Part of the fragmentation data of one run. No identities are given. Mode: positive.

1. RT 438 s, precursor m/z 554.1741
peak_mz <- c(299.0665, 223.0664, 207.0345, 371.0995, 115.9617, 355.0755, 285.0093, 225.0431, 281.0510, 266.9988, 117.9615, 208.0310, 297.0689, 551.3171, 316.2682, 372.1245, 209.0134, 388.2076)
ab <- c(999, 790, 711, 598, 519, 515, 450, 388, 275, 240, 227, 203, 196, 196, 189, 189, 185, 179)

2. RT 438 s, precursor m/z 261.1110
peak_mz <- c(261.1123, 126.9682, 233.9044, 117.9621, 133.0274, 123.1189, 215.0415, 228.8951, 244.9648, 196.0098, 243.8977, 194.8606, 256.8943, 190.9991, 238.8804, 220.8629, 125.0797, 232.0564)
ab <- c(999, 242, 223, 164, 157, 138, 128, 121, 121, 118, 111, 108, 98, 92, 82, 69, 59, 59)

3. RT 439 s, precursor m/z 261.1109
peak_mz <- c(261.1119, 125.0924, 230.8933, 243.8894, 171.0149, 94.9430, 228.8961, 233.8976, 115.9639, 215.8902, 251.2790, 196.8610, 191.0123, 209.8996, 218.8649, 198.9259, 252.9079, 210.8925)
ab <- c(999, 113, 113, 101, 96, 91, 89, 82, 77, 77, 75, 73, 70, 70, 70, 66, 66, 59)

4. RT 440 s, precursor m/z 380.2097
peak_mz <- c(357.1953, 339.1809, 185.0116, 203.0187, 170.9957, 217.0357, 213.0432, 152.9952, 142.9977, 241.0699, 185.0506, 191.0011, 157.0198, 359.1981, 186.9839, 189.0108, 271.0995, 337.1682)
ab <- c(999, 723, 636, 601, 468, 447, 384, 374, 304, 300, 280, 248, 234, 234, 224, 224, 224, 224)

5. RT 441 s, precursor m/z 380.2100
peak_mz <- c(189.0070, 185.0114, 339.1815, 341.1877, 337.1699, 199.0019, 203.0200, 358.1961, 146.9966, 174.9907, 357.2004, 150.9781, 130.9993, 191.0003, 338.1638, 167.0036, 165.0232, 169.0101)
ab <- c(999, 500, 454, 286, 283, 266, 263, 245, 241, 239, 223, 209, 207, 203, 198, 191, 187, 173)

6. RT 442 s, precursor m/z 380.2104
peak_mz <- c(339.1873, 185.0117, 357.1930, 131.0005, 174.9893, 153.0209, 143.0003, 189.0057, 165.0229, 203.0216, 154.9635, 157.0159, 227.0549, 241.0735, 223.1013, 337.1668, 341.1793, 213.0423)
ab <- c(999, 958, 947, 745, 395, 388, 377, 362, 358, 332, 317, 294, 261, 261, 257, 246, 246, 239)

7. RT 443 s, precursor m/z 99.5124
peak_mz <- c(88.0043, 97.0099, 78.9994, 89.0036, 98.0029, 97.0308, 82.0660)
ab <- c(999, 881, 259, 234, 223, 95, 80)

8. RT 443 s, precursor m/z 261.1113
peak_mz <- c(261.1127, 194.9825, 116.9774, 162.1288, 98.9646, 104.9887, 117.9571, 118.9569, 238.8841, 254.9059, 190.9738, 228.8867, 256.0414, 251.9083)
ab <- c(999, 114, 111, 111, 90, 83, 78, 71, 62, 62, 57, 50, 50, 47)

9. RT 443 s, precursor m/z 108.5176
peak_mz <- c(97.0107, 100.0152, 106.0129, 101.0112, 87.0057, 81.0687)
ab <- c(999, 680, 637, 516, 461, 395)

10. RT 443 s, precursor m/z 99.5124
peak_mz <- c(97.0090, 88.0045, 98.0060, 89.0017, 78.9992, 96.9610, 84.9471, 82.0654)
ab <- c(999, 746, 219, 158, 74, 62, 52, 43)

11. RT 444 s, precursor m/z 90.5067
peak_mz <- c(88.0044, 89.0051, 78.9983)
ab <- c(999, 432, 106)

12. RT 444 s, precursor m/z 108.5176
peak_mz <- c(97.0099, 106.0140, 107.0116, 88.0048, 93.0010, 90.0029, 98.0064, 91.9645, 92.0085, 98.9610, 99.8634)
ab <- c(999, 668, 443, 343, 269, 237, 231, 194, 194, 175, 81)

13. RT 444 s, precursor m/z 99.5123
peak_mz <- c(97.0090, 88.0036, 98.0085, 78.9979, 79.9974, 77.9988, 89.0015, 93.0023, 88.9011)
ab <- c(999, 919, 411, 141, 88, 84, 78, 59, 35)

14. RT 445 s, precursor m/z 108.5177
peak_mz <- c(88.0051, 106.0176, 96.0071, 97.9534, 92.9463, 97.1160, 93.9553)
ab <- c(999, 377, 324, 280, 254, 245, 96)

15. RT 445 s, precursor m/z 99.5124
peak_mz <- c(97.0103, 88.0046, 98.0056, 89.0020, 78.9987)
ab <- c(999, 228, 227, 124, 111)

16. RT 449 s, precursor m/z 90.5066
peak_mz <- c(88.5011, 87.5240, 88.0018)
ab <- c(999, 636, 254)

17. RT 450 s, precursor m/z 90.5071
peak_mz <- c(88.0038, 79.4946, 78.9972, 79.9955)
ab <- c(999, 454, 318, 300)

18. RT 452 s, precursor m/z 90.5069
peak_mz <- c(88.0032, 78.9992, 78.9288)
ab <- c(999, 659, 174)

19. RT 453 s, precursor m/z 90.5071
peak_mz <- c(88.0055, 89.0012)
ab <- c(999, 575)

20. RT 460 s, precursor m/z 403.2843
peak_mz <- c(403.2813, 359.3405, 117.9615, 133.0840, 355.8394, 163.0749, 163.1991, 140.9846, 315.2296, 260.0189, 189.0070, 300.8005, 133.1029, 101.0715, 313.8029, 338.9340, 348.0611, 168.9576)
ab <- c(999, 215, 181, 163, 159, 155, 152, 148, 144, 141, 130, 126, 122, 118, 118, 115, 115, 111)

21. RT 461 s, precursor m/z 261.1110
peak_mz <- c(261.1099, 255.9047, 217.8861, 215.8894, 243.8721, 252.9076, 256.9088, 219.9636, 76.9342, 188.9970, 114.9865, 241.8911, 210.8788, 218.8853, 241.8573, 116.9754, 157.9864, 220.8698)
ab <- c(999, 198, 130, 120, 117, 99, 99, 94, 89, 89, 86, 86, 83, 81, 81, 76, 73, 73)

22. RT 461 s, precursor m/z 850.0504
peak_mz <- c(808.0011, 808.9910, 675.9775, 248.9157, 245.9372, 286.0179, 850.0460, 215.9776, 441.3367, 655.9728, 413.0454, 182.9934, 810.0211, 165.9412, 337.1124, 389.9645, 193.9995, 203.8732)
ab <- c(999, 203, 167, 141, 139, 97, 97, 95, 89, 89, 87, 85, 83, 79, 79, 79, 77, 77)

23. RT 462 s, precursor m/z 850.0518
peak_mz <- c(808.0006, 808.9955, 675.9850, 246.9239, 247.8659, 655.9573, 158.9983, 150.0624, 742.9918, 407.0222, 473.0038, 483.3663, 850.0422, 226.9499, 482.9999, 216.9540, 169.0036, 200.9376)
ab <- c(999, 340, 174, 152, 99, 91, 90, 79, 77, 75, 71, 71, 71, 69, 68, 66, 64, 64)

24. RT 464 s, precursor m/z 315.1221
peak_mz <- c(149.0599, 117.0737, 105.0353, 150.0643, 115.9665, 271.8699, 174.8646, 226.2600, 270.8924, 123.0403, 125.0868, 272.9187, 139.9884, 177.1653, 134.9932, 211.0017, 282.1083, 199.1103)
ab <- c(999, 203, 193, 176, 165, 119, 102, 98, 91, 74, 74, 74, 72, 69, 67, 67, 64, 62)

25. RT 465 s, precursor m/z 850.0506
peak_mz <- c(807.9979, 245.9361, 808.9989, 248.9126, 807.9265, 185.9475, 693.9823, 675.9796, 227.9350, 243.9380, 233.9048, 309.1264, 850.0480, 184.0773, 216.9751, 599.7430, 225.9308, 567.0828)
ab <- c(999, 190, 129, 97, 94, 82, 81, 73, 71, 71, 69, 69, 67, 65, 63, 59, 56, 56)

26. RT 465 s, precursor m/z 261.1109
peak_mz <- c(261.1117, 228.8940, 256.8883, 215.9001, 243.8903, 163.1157, 130.9517, 116.0785, 222.0790, 116.9734, 211.8935, 202.8663, 221.0612, 126.9691, 192.8756, 251.9145, 166.9898, 156.9766)
ab <- c(999, 126, 120, 113, 100, 89, 83, 81, 81, 76, 76, 74, 74, 72, 70, 70, 68, 65)

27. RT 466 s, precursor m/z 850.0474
peak_mz <- c(808.0018, 808.9996, 675.9983, 245.9424, 453.2542, 236.9665, 184.8891, 319.9413, 212.9164, 137.0565, 563.9767, 127.0147, 141.0255, 246.9251, 272.9810, 698.7983, 846.5183, 847.7053)
ab <- c(999, 284, 136, 117, 69, 68, 66, 62, 61, 60, 56, 50, 48, 48, 48, 48, 48, 48)

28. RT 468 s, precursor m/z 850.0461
peak_mz <- c(808.0063, 227.9304, 319.9403, 244.9202, 245.9386, 809.0025, 847.5355, 243.9351, 232.9203, 655.9861, 675.9709, 177.0051, 375.9990, 210.9214, 228.9112, 433.0943, 337.9444, 175.9876)
ab <- c(999, 233, 170, 160, 150, 136, 135, 131, 115, 113, 111, 109, 109, 105, 99, 97, 95, 91)

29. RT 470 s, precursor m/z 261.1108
peak_mz <- c(261.1144, 235.8928, 233.8982, 118.9622, 251.9129, 238.0067, 214.8893, 243.1892, 92.0481, 109.1012, 238.8868, 251.0421, 115.9648, 177.9575, 205.8761, 211.8098, 202.8727, 228.1500)
ab <- c(999, 240, 203, 170, 170, 146, 140, 137, 133, 133, 130, 127, 123, 123, 117, 113, 110, 110)

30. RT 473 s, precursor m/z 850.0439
peak_mz <- c(808.0058, 809.0034, 225.9353, 164.9610, 411.9293, 185.9478, 281.8626, 356.0819, 246.9204, 141.0891, 198.0126, 651.5143, 155.0841, 334.9054, 155.9840, 229.9225, 229.9606, 301.0465)
ab <- c(999, 259, 104, 101, 81, 78, 65, 59, 58, 55, 55, 52, 51, 51, 49, 49, 48, 48)

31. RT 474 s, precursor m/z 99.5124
peak_mz <- c(88.0044, 97.0110, 98.0079, 89.0020, 87.9760, 78.9979, 82.0653, 88.0358)
ab <- c(999, 889, 356, 204, 96, 75, 70, 30)

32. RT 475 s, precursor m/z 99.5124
peak_mz <- c(97.0092, 88.0038, 83.9969, 92.9503, 98.0083, 84.9463)
ab <- c(999, 633, 81, 69, 63, 34)

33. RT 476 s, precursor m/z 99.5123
peak_mz <- c(97.0095, 98.0068, 88.0058, 93.0060, 84.9448, 89.0039, 79.9955, 76.9315, 80.9949)
ab <- c(999, 266, 210, 99, 82, 80, 61, 58, 54)

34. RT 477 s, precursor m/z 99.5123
peak_mz <- c(97.0090, 98.0057, 88.0032, 84.9931, 78.9961, 83.9979)
ab <- c(999, 356, 346, 57, 44, 38)

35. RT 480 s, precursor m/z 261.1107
peak_mz <- c(261.1094, 251.9171, 95.0837, 258.8819, 232.1532, 202.8707, 238.8619, 212.8810, 252.9150, 217.0658, 174.8271, 217.8907, 143.0093, 76.9317, 160.1081, 215.8875, 243.8866, 191.9710)
ab <- c(999, 237, 209, 201, 194, 190, 178, 170, 158, 142, 138, 134, 130, 126, 122, 122, 122, 118)

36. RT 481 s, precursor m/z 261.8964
peak_mz <- c(91.0544, 230.8590, 202.8721, 194.8678, 203.8729, 124.0772, 189.0811, 105.0685, 222.8833, 158.9921, 245.2017, 261.8949, 210.8891, 116.9710, 207.1115, 250.8965, 256.8914, 210.0206)
ab <- c(999, 643, 616, 548, 548, 534, 520, 493, 493, 465, 465, 452, 438, 397, 383, 383, 370, 315)

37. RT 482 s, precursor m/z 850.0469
peak_mz <- c(808.0064, 212.9134, 176.0006, 283.2596, 227.9286, 808.9731, 405.2936, 809.0234, 155.9835, 266.9963, 86.0962, 850.0480, 81.0692, 451.9435, 714.5024, 236.9607, 675.9741, 245.9428)
ab <- c(999, 144, 109, 107, 104, 104, 102, 96, 94, 94, 87, 82, 80, 80, 78, 76, 76, 74)

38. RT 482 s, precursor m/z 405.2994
peak_mz <- c(405.3013, 317.2492, 326.8069, 183.0652, 148.0733, 137.0585, 137.1378, 323.1998, 365.1324, 300.8644, 372.8062, 375.7952, 111.0459, 318.2519, 333.2358, 320.2695, 324.0481, 163.0742)
ab <- c(999, 176, 84, 55, 48, 47, 47, 45, 41, 38, 38, 38, 37, 37, 37, 36, 35, 34)

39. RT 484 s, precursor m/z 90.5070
peak_mz <- c(88.0036, 88.5044)
ab <- c(999, 182)

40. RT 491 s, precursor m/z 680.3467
peak_mz <- c(621.3110, 223.0511, 643.2896, 279.1156, 565.2480, 509.1836, 453.1286, 271.2049, 335.1725, 297.1256, 622.3145, 644.2847, 566.2561, 365.1300, 215.1462, 81.0299, 397.0619, 147.0183)
ab <- c(999, 737, 636, 561, 468, 315, 287, 233, 209, 202, 174, 173, 160, 157, 154, 153, 147, 131)

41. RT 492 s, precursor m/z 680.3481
peak_mz <- c(621.3070, 223.0509, 643.2961, 279.1155, 622.3183, 565.2545, 509.1865, 215.1420, 365.1324, 335.1849, 241.0654, 453.1243, 159.0806, 241.1938, 117.0896, 181.0809, 157.1037, 389.2518)
ab <- c(999, 690, 600, 400, 380, 356, 309, 277, 211, 207, 169, 161, 143, 128, 123, 120, 119, 108)

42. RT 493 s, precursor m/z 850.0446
peak_mz <- c(808.0012, 809.0068, 693.9948, 676.9910, 236.9594, 317.9416, 201.8697, 246.9210, 147.9543, 175.9938, 183.9579, 228.9347, 161.0099, 124.9979, 495.2729, 218.9664, 564.9584, 847.1562)
ab <- c(999, 215, 108, 65, 62, 61, 60, 57, 53, 53, 53, 52, 50, 48, 48, 47, 45, 45)

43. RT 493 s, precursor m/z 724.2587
peak_mz <- c(683.2321, 685.2276, 684.2376, 415.1099, 686.2222, 237.0719, 335.0287, 359.0502, 667.1949, 197.0279, 318.0257, 403.1135, 241.1940, 77.8780, 669.1953, 174.1044, 333.0310, 634.1483)
ab <- c(999, 830, 639, 270, 222, 177, 169, 169, 169, 166, 159, 151, 148, 132, 127, 119, 119, 116)

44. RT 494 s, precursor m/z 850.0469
peak_mz <- c(808.0026, 809.0101, 675.9865, 850.0536, 245.9350, 248.9203, 822.5527, 268.1647, 149.0513, 154.9649, 236.9663, 245.0071, 210.8865, 211.9063, 809.9875, 212.9204, 228.9112, 390.2550)
ab <- c(999, 248, 139, 128, 123, 96, 74, 72, 67, 67, 67, 67, 61, 61, 60, 59, 59, 59)

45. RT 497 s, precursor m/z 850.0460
peak_mz <- c(808.0016, 809.0031, 675.9884, 246.9200, 212.9205, 247.9283, 523.9543, 804.4855, 432.9248, 254.9735, 655.9773, 227.9273, 243.9435, 810.0218, 175.9887, 419.3127, 183.9472, 297.9269)
ab <- c(999, 153, 145, 123, 89, 77, 64, 62, 61, 60, 59, 55, 54, 54, 52, 52, 51, 51)

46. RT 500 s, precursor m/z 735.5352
peak_mz <- c(108.0864, 175.1358, 233.1770, 101.0959, 99.0794, 87.0432, 137.1060, 117.0907, 157.1209, 81.0726, 115.0766, 215.1685, 563.3947, 224.1817, 228.8043, 262.1976, 225.0236, 467.3165)
ab <- c(999, 995, 654, 637, 628, 537, 532, 528, 310, 297, 279, 279, 270, 253, 240, 236, 227, 222)

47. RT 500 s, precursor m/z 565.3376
peak_mz <- c(310.3127, 282.2817, 565.3427, 281.2974, 311.3170, 123.0831, 155.0306, 299.2997, 309.3046, 309.3244, 328.3474, 180.9905, 145.0508, 191.0642, 337.1124, 127.1161, 283.2990, 136.0286)
ab <- c(999, 858, 811, 342, 180, 159, 154, 154, 149, 141, 112, 110, 107, 104, 102, 99, 99, 97)

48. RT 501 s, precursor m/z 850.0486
peak_mz <- c(807.9970, 675.9745, 809.0140, 155.9841, 243.9390, 563.9685, 676.9789, 228.9061, 212.9119, 247.9361, 162.9675, 340.9344, 431.9448, 806.5302, 695.9562, 108.0870, 814.5656, 847.0658)
ab <- c(999, 175, 131, 100, 90, 88, 86, 77, 74, 71, 64, 64, 64, 64, 62, 60, 56, 56)

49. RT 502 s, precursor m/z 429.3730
peak_mz <- c(429.3773, 193.0812, 81.0703, 175.0433, 369.3280, 393.3700, 427.2337, 136.0880, 186.1384, 145.9565, 249.7953, 114.9542, 213.1681, 195.1011, 255.1202, 331.2993, 388.3003, 85.0269)
ab <- c(999, 76, 70, 63, 56, 56, 55, 53, 52, 50, 46, 45, 45, 44, 44, 44, 44, 43)

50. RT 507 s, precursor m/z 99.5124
peak_mz <- c(97.0094, 88.0031, 93.0033, 78.9996, 98.0084, 93.0572, 97.1028)
ab <- c(999, 580, 146, 137, 131, 112, 42)

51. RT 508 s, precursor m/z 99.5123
peak_mz <- c(97.0095, 88.0035, 98.0080, 78.9978, 89.0023, 97.9532, 86.9404)
ab <- c(999, 523, 523, 426, 358, 134, 90)

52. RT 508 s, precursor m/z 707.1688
peak_mz <- c(707.1722, 357.0634, 225.0471, 372.1075, 299.0624, 445.1385, 355.0755, 374.0938, 268.9816, 223.0652, 371.1034, 334.1597, 300.0620, 150.0502, 377.2804, 276.7880, 149.1314, 284.9677)
ab <- c(999, 224, 175, 159, 156, 154, 145, 132, 124, 120, 109, 93, 90, 88, 86, 81, 79, 79)

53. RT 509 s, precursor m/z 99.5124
peak_mz <- c(97.0094, 88.0041, 98.0065, 97.1173)
ab <- c(999, 363, 94, 59)

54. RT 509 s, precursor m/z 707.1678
peak_mz <- c(707.1727, 357.0604, 283.0479, 359.0316, 149.0452, 267.0093, 300.0733, 373.1092, 167.0569, 361.0282, 223.0630, 267.9966, 286.0089, 374.0909, 355.9906, 431.0958, 113.0561, 299.0787)
ab <- c(999, 129, 100, 90, 87, 86, 70, 68, 64, 63, 59, 51, 50, 47, 46, 46, 42, 42)

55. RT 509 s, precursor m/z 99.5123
peak_mz <- c(88.0042, 97.0107, 98.0059, 89.0012, 83.9976, 79.0021, 76.9307, 91.0065)
ab <- c(999, 914, 477, 219, 131, 121, 114, 108)

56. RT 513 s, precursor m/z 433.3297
peak_mz <- c(433.3326, 198.9934, 265.0703, 229.0016, 331.2477, 385.3844, 317.2523, 377.1841, 251.0238, 121.0643, 90.9796, 165.0934, 268.1163, 97.0710, 99.1166, 183.0215, 278.8819, 303.0527)
ab <- c(999, 104, 48, 42, 42, 35, 34, 33, 32, 30, 29, 29, 29, 28, 28, 28, 28, 26)

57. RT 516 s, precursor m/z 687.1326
peak_mz <- c(687.1321, 108.0841, 115.0777, 389.2493, 81.0312, 87.0434, 117.0894, 621.4132, 380.2485, 447.2927, 313.1953, 207.0180, 429.2807, 679.4582, 661.4580, 285.0120, 501.8072, 101.0579)
ab <- c(999, 142, 111, 104, 96, 96, 88, 82, 77, 75, 74, 72, 68, 67, 64, 63, 62, 59)

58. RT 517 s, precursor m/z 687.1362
peak_mz <- c(687.1360, 117.0943, 389.2576, 313.2037, 247.8282, 87.0432, 157.1211, 421.3329, 680.4669, 175.1330, 607.0597, 137.1133, 166.1288, 333.1130, 194.1106, 81.0317, 123.1201, 371.7452)
ab <- c(999, 215, 132, 112, 106, 86, 85, 85, 84, 80, 77, 73, 73, 73, 72, 71, 69, 68)

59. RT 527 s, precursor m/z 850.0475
peak_mz <- c(808.0002, 809.0060, 675.9844, 583.9720, 655.9669, 228.9040, 245.9354, 809.9961, 523.9488, 157.1227, 299.9281, 451.9516, 846.5529, 582.9620, 125.9888, 234.9605, 563.9573, 246.9246)
ab <- c(999, 232, 177, 67, 63, 53, 47, 47, 47, 41, 37, 36, 36, 35, 34, 34, 34, 34)

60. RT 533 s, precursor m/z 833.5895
peak_mz <- c(117.0900, 679.4579, 157.1033, 186.1250, 81.0313, 505.3296, 563.3773, 447.2942, 389.2522, 99.0814, 506.3376, 621.4182, 795.5507, 737.4948, 737.5322, 87.0446, 680.4583, 206.1432)
ab <- c(999, 750, 647, 570, 536, 430, 429, 398, 359, 343, 337, 301, 251, 246, 187, 181, 174, 163)

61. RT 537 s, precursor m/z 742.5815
peak_mz <- c(299.0617, 262.2527, 562.5193, 225.0450, 544.5126, 167.0580, 149.0451, 724.5667, 239.1001, 359.0272, 267.0033, 545.5092, 207.0320, 300.0579, 415.0469, 344.9780, 355.0772, 263.2547)
ab <- c(999, 747, 322, 303, 290, 268, 255, 220, 214, 214, 182, 176, 162, 160, 156, 147, 134, 132)

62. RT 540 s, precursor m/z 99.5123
peak_mz <- c(97.0088, 88.0028, 98.0023, 88.9994, 84.9455)
ab <- c(999, 386, 268, 43, 40)

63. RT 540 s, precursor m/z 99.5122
peak_mz <- c(97.0093, 88.0050, 79.0002, 89.0013)
ab <- c(999, 551, 357, 103)

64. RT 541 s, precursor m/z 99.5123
peak_mz <- c(97.0098, 88.0042, 98.0014, 80.9377, 86.9388)
ab <- c(999, 332, 118, 66, 57)

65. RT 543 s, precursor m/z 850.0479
peak_mz <- c(808.0029, 117.0893, 809.0166, 245.9380, 175.1309, 108.0857, 87.0448, 675.9845, 228.9068, 247.9296, 99.0813, 115.0775, 693.9798, 100.0829, 101.0947, 243.9380, 244.9214, 155.9848)
ab <- c(999, 228, 218, 171, 154, 145, 118, 118, 73, 69, 67, 63, 62, 61, 60, 60, 55, 53)

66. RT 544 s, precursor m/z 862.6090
peak_mz <- c(621.4188, 117.0903, 186.1257, 803.2241, 157.1020, 563.3789, 115.0750, 804.2252, 99.0819, 331.2132, 233.1738, 163.9335, 505.3352, 389.2632, 795.5475, 679.4645, 215.1449, 564.3773)
ab <- c(999, 836, 823, 491, 482, 436, 390, 381, 361, 358, 342, 335, 332, 322, 312, 306, 270, 267)

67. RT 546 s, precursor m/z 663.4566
peak_mz <- c(607.3882, 327.0780, 439.2042, 663.4633, 495.2702, 551.3285, 440.2058, 383.1416, 608.4015, 328.0832, 496.2722, 101.0617, 251.0553, 215.0251, 291.1964, 384.1458, 475.2544, 321.1852)
ab <- c(999, 847, 834, 813, 600, 582, 446, 440, 343, 312, 299, 136, 134, 129, 123, 123, 121, 115)

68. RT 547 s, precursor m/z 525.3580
peak_mz <- c(525.3542, 522.3104, 523.3229, 491.3208, 190.9126, 99.1153, 208.0414, 209.0119, 359.2528, 205.0115, 84.0797, 263.1634, 125.0974, 193.1272, 126.0612, 224.0649, 223.0683, 281.1745)
ab <- c(999, 185, 110, 60, 57, 49, 49, 49, 47, 46, 45, 45, 43, 43, 42, 42, 41, 41)

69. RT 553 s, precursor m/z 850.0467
peak_mz <- c(808.0016, 117.0903, 175.1314, 245.9388, 108.0863, 99.0802, 101.0955, 137.1088, 166.1256, 319.9337, 809.0004, 157.1208, 543.9648, 675.9839, 283.2556, 248.9143, 87.0449, 246.9246)
ab <- c(999, 517, 271, 232, 202, 180, 165, 158, 140, 129, 119, 103, 98, 98, 82, 78, 72, 72)

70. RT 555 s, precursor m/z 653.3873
peak_mz <- c(653.3908, 337.1050, 338.1078, 175.1317, 632.6445, 339.1130, 209.0786, 403.1962, 149.0476, 650.4428, 121.0643, 607.3989, 291.2299, 533.4837, 651.4734, 177.0870, 185.1100, 311.1527)
ab <- c(999, 476, 79, 55, 51, 40, 38, 35, 34, 33, 29, 29, 28, 28, 27, 26, 26, 26)

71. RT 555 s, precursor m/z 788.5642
peak_mz <- c(117.0914, 99.0802, 175.1340, 115.0751, 785.4600, 195.8032, 87.0427, 108.0861, 679.4614, 233.1780, 215.1507, 447.3037, 137.1042, 157.1242, 621.4112, 291.2163, 273.1940, 206.1450)
ab <- c(999, 990, 903, 791, 723, 633, 605, 540, 475, 462, 438, 422, 316, 313, 310, 292, 289, 285)

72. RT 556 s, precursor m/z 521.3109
peak_mz <- c(521.3105, 225.0451, 167.0597, 132.1076, 300.0626, 76.0285, 128.0585, 137.0674, 218.8981, 359.0497, 255.1165, 223.0669, 309.1492, 363.1842, 97.0664, 299.0633, 199.0570, 207.0348)
ab <- c(999, 119, 112, 103, 89, 87, 85, 85, 85, 84, 82, 80, 78, 78, 76, 76, 73, 71)

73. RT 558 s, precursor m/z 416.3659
peak_mz <- c(151.0762, 416.3694, 150.0667, 152.0805, 177.0887, 205.1274, 123.0782, 124.0834, 121.0661, 191.1105, 99.0482, 160.0882, 83.0502, 191.0775, 163.1138, 208.0169, 249.1293, 105.0312)
ab <- c(999, 962, 236, 198, 97, 95, 94, 83, 76, 73, 67, 51, 48, 45, 43, 43, 43, 42)

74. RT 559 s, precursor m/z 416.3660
peak_mz <- c(416.3665, 151.0758, 191.1084, 123.0802, 150.0690, 152.0784, 177.0879, 121.0642, 205.1233, 137.0598, 189.1254, 107.0476, 161.0643, 219.1418)
ab <- c(999, 541, 146, 65, 63, 54, 43, 28, 25, 24, 23, 21, 18, 17)

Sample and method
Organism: Homo sapiens
Mass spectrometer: maXis
Study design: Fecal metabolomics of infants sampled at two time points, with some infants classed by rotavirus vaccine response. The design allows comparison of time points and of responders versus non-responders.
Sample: material: stool; extract: ethanol extraction; clinical group: rotavirus vaccine non-responder; recent antibiotic use: <1 week
Data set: CMI - UVA Fecal Metabolomics 10.11.2018
